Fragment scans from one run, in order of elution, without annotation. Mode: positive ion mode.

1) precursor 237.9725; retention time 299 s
ms2 = [(82.0653, 5), (83.0731, 29), (110.0602, 2), (111.0679, 100), (237.9725, 33)]

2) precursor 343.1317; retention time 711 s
ms2 = [(83.0856, 4), (87.9382, 4), (95.0855, 5), (111.0441, 4), (143.0704, 5), (199.8359, 3), (340.7483, 3), (343.1316, 100)]

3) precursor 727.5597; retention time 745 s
ms2 = [(441.3809, 30), (442.3660, 6), (639.5087, 20), (727.5600, 100)]

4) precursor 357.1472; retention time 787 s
ms2 = [(80.9477, 5), (90.9767, 9), (95.0860, 4), (171.1173, 5), (269.8956, 7), (292.9156, 5), (310.8992, 18), (357.1465, 100)]

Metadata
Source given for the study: environmental samples
MS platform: Q Exactive
Study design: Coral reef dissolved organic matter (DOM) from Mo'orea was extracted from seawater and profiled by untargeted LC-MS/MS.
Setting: coral reef, Mo'orea
Method: Q Exactive LC-MS/MS, PPL extract
Material: seawater DOM (PPL extract)
Data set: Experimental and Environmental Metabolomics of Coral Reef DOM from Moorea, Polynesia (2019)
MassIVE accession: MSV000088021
